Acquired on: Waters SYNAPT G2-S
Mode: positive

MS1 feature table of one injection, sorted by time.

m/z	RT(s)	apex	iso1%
868.745	799	1.1e3	-
286.177	799	7.9e2	-
204.088	799	6.9e2	-
152.093	799	6.8e2	-
168.149	799	6.1e2	-
138.980	799	6.0e2	-
606.552	799	5.8e2	-
216.124	800	2.4e3	-
810.752	800	6.8e2	-
648.936	800	6.1e2	-
694.938	801	1.3e3	-
486.305	801	1.1e3	-
582.398	801	5.9e2	-
703.507	802	7.1e2	-
830.677	802	6.4e2	-
309.156	802	6.1e2	-
113.107	804	8.3e2	-
133.076	804	8.0e2	-
180.150	804	8.0e2	-
132.056	804	7.8e2	-
688.407	804	7.3e2	-
237.182	804	7.2e2	-
746.953	804	6.6e2	-
875.786	804	6.4e2	-
470.331	805	1.5e3	-
637.467	805	8.8e2	-
158.096	806	1.3e3	-
259.166	806	1.0e3	-
246.171	806	6.8e2	-
191.104	806	6.2e2	-
280.129	806	6.1e2	-
147.091	806	6.0e2	-
171.149	807	2.0e3	-
120.055	807	1.6e3	-
869.741	807	8.8e2	-
276.192	807	5.6e2	-
241.119	808	1.5e3	-
256.130	808	1.4e3	-
844.748	808	6.1e2	-
429.088	809	9.6e2	-
887.712	809	8.1e2	-
867.684	809	8.0e2	-
181.128	809	6.9e2	-
913.728	809	6.3e2	-
270.145	810	1.2e3	-
268.130	810	9.6e2	-
123.076	810	7.8e2	-
913.746	810	6.9e2	-
189.097	810	5.5e2	-
207.138	811	6.9e2	-
153.077	811	5.3e2	-
166.134	812	2.3e3	-
123.092	812	2.2e3	-
125.083	812	2.0e3	-
257.150	812	1.1e3	-
207.160	812	1.0e3	-
149.107	812	6.3e2	-
414.269	812	5.9e2	-
243.134	813	2.1e3	-
220.155	813	2.0e3	-
261.131	813	1.3e3	-
260.161	813	1.2e3	-
274.176	813	9.2e2	-
125.091	813	9.1e2	-
269.149	813	6.0e2	-
281.051	815	8.1e2	-
670.948	815	6.2e2	-
399.250	815	6.1e2	-
143.959	815	5.7e2	-
247.166	816	1.7e3	-
705.984	816	9.6e2	-
606.389	816	9.6e2	-
210.171	816	8.0e2	-
212.092	816	6.2e2	-
873.726	817	2.8e3	-
174.102	817	9.4e2	-
179.111	817	8.8e2	-
746.952	817	7.4e2	-
236.187	817	6.4e2	-
108.068	817	6.4e2	-
217.144	817	6.3e2	-
910.787	817	6.1e2	-
299.171	817	5.7e2	-
681.994	817	5.6e2	-
174.128	818	2.3e3	-
355.070	818	1.3e3	-
176.104	818	8.9e2	-
246.146	818	8.0e2	-
242.139	818	7.5e2	-
244.155	818	7.1e2	-
245.151	819	2.0e3	-
738.963	819	7.0e2	-
606.552	819	5.0e2	-
174.089	820	2.7e3	-
205.120	820	1.4e3	-
900.804	820	1.0e3	-
893.698	820	7.2e2	-
148.074	820	6.4e2	-
219.174	820	5.6e2	-
181.145	821	2.8e3	-
130.159	821	1.6e3	-
234.171	821	1.1e3	-
874.782	821	9.1e2	-
183.160	821	8.0e2	-
156.113	821	7.3e2	-
232.155	822	1.3e3	-
205.145	822	1.3e3	-
135.092	822	1.3e3	-
901.760	822	8.9e2	-
409.183	822	8.8e2	-
727.996	822	5.8e2	-
911.738	823	1.2e3	-
255.134	823	1.0e3	-
827.652	823	9.6e2	-
884.774	823	9.4e2	-
193.127	823	9.2e2	-
393.209	823	8.8e2	-
867.685	823	7.0e2	-
841.667	824	1.4e3	-
868.742	824	1.1e3	-
789.632	824	7.3e2	-
789.603	824	6.6e2	-
717.453	824	6.0e2	-
660.307	825	8.9e2	-
172.093	825	6.5e2	-
655.929	825	6.5e2	-
391.093	825	5.8e2	-
311.257	825	5.4e2	-
651.412	826	6.6e2	-
637.389	826	6.4e2	-
920.716	826	6.3e2	-
903.740	826	5.9e2	-
666.895	826	5.3e2	-
150.112	827	1.9e3	-
887.731	827	1.2e3	-
716.951	827	1.2e3	-
703.426	827	9.7e2	-
907.714	827	8.7e2	-
681.413	827	8.4e2	-
249.157	827	7.1e2	-
376.175	827	7.0e2	-
688.909	827	6.0e2	-
335.124	827	5.6e2	-
1171.252	828	1.0e3	-
803.648	828	9.2e2	-
910.732	828	8.4e2	-
913.755	828	8.1e2	-
644.381	828	6.9e2	-
241.203	830	1.9e3	-
839.708	830	1.3e3	54
203.128	830	1.3e3	-
724.939	830	1.0e3	67
714.475	830	8.6e2	-
255.218	830	7.6e2	-
695.438	830	7.4e2	-
259.108	830	7.0e2	-
664.936	830	6.4e2	-
939.736	830	6.3e2	-
153.077	830	6.3e2	-
108.068	830	5.3e2	-
469.327	831	2.3e3	-
881.700	831	2.2e3	-
485.302	831	2.2e3	-
1168.256	831	2.1e3	105
813.633	831	8.0e2	-
273.165	831	7.0e2	-
799.676	831	6.5e2	-
150.078	831	6.2e2	-
666.345	831	5.4e2	-
885.723	832	2.8e3	56
884.716	832	2.6e3	-
842.727	832	1.9e3	-
829.669	832	1.6e3	54
909.728	832	1.3e3	-
317.049	832	1.1e3	-
614.878	832	7.9e2	-
122.924	832	7.1e2	-
912.744	832	7.0e2	-
787.619	832	6.6e2	-
825.692	832	6.5e2	-
828.655	832	6.5e2	-
1172.251	832	6.0e2	-
815.652	833	1.4e3	-
870.756	833	7.7e2	-
908.718	833	6.8e2	-
374.124	833	6.7e2	-
584.372	834	9.8e2	-
626.424	834	9.6e2	-
592.363	834	8.2e2	-
673.425	834	7.9e2	-
644.330	834	6.0e2	-
219.174	834	5.9e2	-
839.650	834	5.9e2	-
1167.254	835	1.8e3	-
919.712	835	1.0e3	-
801.638	835	9.4e2	-
302.078	835	9.1e2	-
913.759	835	7.3e2	-
710.421	835	5.3e2	-
215.125	836	2.2e3	-
